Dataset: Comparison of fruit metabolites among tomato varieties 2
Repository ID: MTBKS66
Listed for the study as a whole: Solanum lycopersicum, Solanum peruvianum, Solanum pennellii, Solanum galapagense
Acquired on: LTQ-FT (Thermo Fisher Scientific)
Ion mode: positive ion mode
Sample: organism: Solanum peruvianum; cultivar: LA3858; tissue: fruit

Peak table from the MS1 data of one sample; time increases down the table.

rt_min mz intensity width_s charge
49.20 810.950 4.2e3 12 -
49.23 570.459 2.1e4 19 -
49.23 702.538 9.8e3 28 -
49.23 1140.610 7.5e3 18 -
49.23 236.178 7.1e3 32 -
49.23 759.554 6.9e3 11 -
49.31 784.586 1.2e4 23 -
49.34 382.030 1.9e4 88 -
49.34 726.360 1.1e4 39 -
49.34 760.578 9.7e3 21 -
49.34 810.381 9.6e3 9 -
49.43 658.511 1.3e4 33 -
49.43 811.401 1.2e4 16 -
49.43 309.232 4.2e3 12 -
49.46 738.492 1.4e4 40 1
49.46 236.186 6.5e3 62 -
49.46 614.473 5.4e3 23 -
49.49 609.241 8.3e3 30 -
49.52 309.243 4.1e4 9 -
49.52 266.233 1.6e4 28 -
49.58 614.485 1.6e4 25 -
49.58 376.089 5.2e3 18 -
49.61 1124.645 1.8e4 102 -
49.63 1495.768 1.2e4 44 -
49.63 738.523 7.6e3 26 -
49.63 1101.661 7.0e3 25 -
49.66 377.047 6.0e3 16 -
49.66 235.175 5.7e3 19 -
49.66 770.571 5.0e3 11 -
49.69 336.326 2.3e4 16 -
49.69 415.198 9.0e3 17 -
49.69 541.617 8.7e3 12 -
49.69 380.042 6.8e3 19 -
49.75 811.401 9.9e3 10 -
49.78 308.001 2.3e4 10 -
49.78 381.036 2.2e4 12 -
49.81 1118.686 9.3e3 17 -
49.81 698.485 9.0e3 25 -
49.84 469.355 4.0e4 365 -
49.84 239.212 5.6e3 7 -
49.87 541.274 9.0e3 10 -
49.90 1253.534 1.8e4 19 -
49.90 380.037 9.5e3 27 -
49.90 379.030 7.8e3 11 -
49.90 759.557 7.5e3 19 -
49.90 377.033 4.7e3 17 -
49.93 470.358 1.3e4 108 -
49.95 394.353 1.2e4 16 -
49.95 744.555 1.2e4 74 -
49.95 740.516 1.0e4 7 -
50.02 351.290 2.0e4 13 -
50.02 810.435 6.8e3 45 -
50.02 610.301 6.3e3 18 -
50.05 249.206 1.2e4 25 -
50.05 812.422 9.0e3 18 -
50.05 1255.536 8.7e3 14 -
50.05 811.401 6.7e3 23 -
50.07 381.036 2.4e4 25 -
50.07 309.998 2.3e4 27 -
50.10 236.184 8.4e4 7 -
50.10 526.432 1.9e4 21 -
50.16 1102.668 6.3e3 51 -
50.22 784.589 1.1e4 18 -
50.22 609.242 5.8e3 18 -
50.29 236.184 9.0e4 25 -
50.29 391.285 2.6e4 33 -
50.29 759.556 9.5e3 22 -
50.32 482.406 1.4e4 22 -
50.32 394.353 9.1e3 33 -
50.32 235.185 5.7e3 23 -
50.35 236.184 8.6e4 11 -
50.35 818.413 1.5e4 30 -
50.35 810.884 8.7e3 36 -
50.38 382.030 1.7e4 29 -
50.41 311.995 1.0e4 31 -
50.41 999.564 1.0e4 18 -
50.41 541.615 8.9e3 11 -
50.41 609.311 6.6e3 34 -
50.44 609.291 3.0e4 23 -
50.44 381.036 2.1e4 13 -
50.44 438.380 1.6e4 30 -
50.44 266.233 1.6e4 75 -
50.44 810.936 8.7e3 16 -
50.44 469.348 8.2e3 75 -
50.47 540.621 6.9e3 21 3
50.50 541.282 3.0e4 187 -
50.50 395.316 2.2e4 14 -
50.50 1495.763 1.1e4 15 -
50.53 540.604 1.4e4 28 -
50.53 1101.659 1.0e4 62 -
50.56 308.001 2.5e4 55 -
50.56 541.618 7.9e3 14 -
50.58 309.998 2.5e4 26 -
50.58 470.358 1.3e4 37 -
50.61 810.436 7.3e3 10 -
50.61 377.033 6.3e3 35 -
50.64 1253.475 5.6e3 14 -
50.67 959.565 2.6e4 12 1
50.75 756.557 1.1e4 61 -
50.78 249.206 1.2e4 28 -
